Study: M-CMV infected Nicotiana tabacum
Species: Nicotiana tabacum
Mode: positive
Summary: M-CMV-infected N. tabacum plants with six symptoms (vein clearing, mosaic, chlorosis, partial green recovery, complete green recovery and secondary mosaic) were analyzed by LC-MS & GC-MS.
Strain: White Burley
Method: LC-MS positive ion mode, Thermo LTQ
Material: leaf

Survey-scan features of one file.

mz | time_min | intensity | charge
696.6 | 0.61 | 1.7e4 | -
862.5 | 0.61 | 1.6e4 | -
745.8 | 0.61 | 1.5e4 | -
585.5 | 0.61 | 1.3e4 | -
361.0 | 0.61 | 1.3e4 | -
863.8 | 0.61 | 1.1e4 | -
870.6 | 0.61 | 9.8e3 | -
920.4 | 0.61 | 9.5e3 | -
872.6 | 0.61 | 9.3e3 | -
877.8 | 0.61 | 8.3e3 | -
915.5 | 0.61 | 8.2e3 | 1
736.8 | 0.61 | 8.2e3 | -
950.1 | 0.61 | 8.0e3 | -
510.3 | 0.61 | 7.5e3 | -
358.9 | 0.61 | 4.5e4 | -
964.4 | 0.61 | 3.9e4 | 1
189.2 | 0.61 | 3.4e4 | -
510.9 | 0.61 | 3.3e4 | 1
630.7 | 0.61 | 3.3e4 | 1
778.5 | 0.61 | 3.2e4 | -
962.5 | 0.61 | 2.9e4 | -
295.0 | 0.61 | 2.6e4 | -
780.5 | 0.61 | 2.1e4 | -
921.5 | 0.61 | 2.0e4 | -
838.7 | 0.61 | 2.0e4 | -
864.5 | 0.61 | 1.8e4 | 1
586.3 | 0.61 | 1.2e4 | -
821.4 | 0.61 | 1.1e4 | -
762.6 | 0.61 | 1.1e4 | -
277.1 | 0.61 | 1.1e4 | -
996.6 | 0.61 | 1.0e4 | -
830.6 | 0.61 | 1.0e4 | -
512.9 | 0.61 | 9.9e3 | -
709.7 | 0.61 | 9.5e3 | -
782.5 | 0.61 | 9.0e3 | -
914.5 | 0.61 | 8.6e3 | -
108.9 | 0.61 | 8.3e3 | -
662.5 | 0.61 | 8.0e3 | -
930.6 | 0.61 | 7.9e3 | -
213.2 | 0.62 | 3.6e4 | 1
798.5 | 0.62 | 3.0e4 | 1
297.0 | 0.62 | 2.5e4 | -
342.9 | 0.62 | 2.1e4 | -
211.0 | 0.62 | 1.8e4 | -
840.1 | 0.62 | 1.5e4 | -
160.1 | 0.62 | 1.2e4 | -
672.4 | 0.62 | 1.1e4 | 1
584.1 | 0.62 | 1.0e4 | -
619.3 | 0.62 | 1.0e4 | -
831.4 | 0.62 | 1.0e4 | 1
764.6 | 0.62 | 9.7e3 | -
232.1 | 0.62 | 9.6e3 | -
671.7 | 0.62 | 9.2e3 | -
738.8 | 0.62 | 8.9e3 | -
651.8 | 0.62 | 8.9e3 | -
380.2 | 0.63 | 2.3e4 | 1
188.2 | 0.63 | 2.2e4 | -
194.1 | 0.63 | 2.0e4 | -
200.1 | 0.63 | 1.8e4 | -
157.1 | 0.63 | 1.3e4 | -
464.7 | 0.63 | 1.2e4 | -
632.8 | 0.63 | 1.0e4 | -
418.4 | 0.63 | 9.5e3 | -
564.8 | 0.63 | 8.4e3 | -
286.2 | 0.63 | 4.1e4 | -
118.1 | 0.63 | 4.0e4 | -
451.0 | 0.63 | 2.1e4 | -
122.1 | 0.63 | 1.7e4 | -
680.0 | 0.63 | 1.2e4 | -
302.3 | 0.63 | 1.1e4 | -
435.1 | 0.63 | 1.0e4 | -
319.1 | 0.63 | 9.7e3 | -
401.4 | 0.63 | 8.7e3 | -
527.9 | 0.63 | 8.5e3 | -
263.3 | 0.64 | 2.2e4 | -
108.0 | 0.64 | 1.2e4 | -
595.6 | 0.64 | 9.3e3 | -
934.7 | 0.64 | 8.7e3 | -
411.0 | 0.64 | 7.9e3 | -
463.9 | 0.65 | 2.1e4 | -
87.1 | 0.65 | 2.0e4 | -
609.8 | 0.65 | 1.2e4 | -
86.0 | 0.65 | 1.1e4 | -
281.1 | 0.65 | 1.0e4 | -
330.0 | 0.65 | 9.6e3 | -
816.4 | 0.65 | 7.5e3 | -
185.1 | 0.65 | 4.5e4 | -
637.9 | 0.65 | 2.7e4 | -
478.1 | 0.65 | 1.3e4 | -
683.3 | 0.65 | 9.9e3 | -
596.3 | 0.65 | 9.5e3 | -
477.2 | 0.65 | 9.1e3 | -
288.1 | 0.66 | 1.5e4 | -
382.1 | 0.66 | 1.0e4 | -
478.8 | 0.66 | 8.6e3 | -
495.2 | 0.67 | 9.6e3 | -
246.3 | 0.67 | 9.1e3 | -
529.2 | 0.67 | 7.8e3 | -
306.4 | 0.67 | 3.6e4 | -
277.2 | 0.67 | 2.5e4 | -
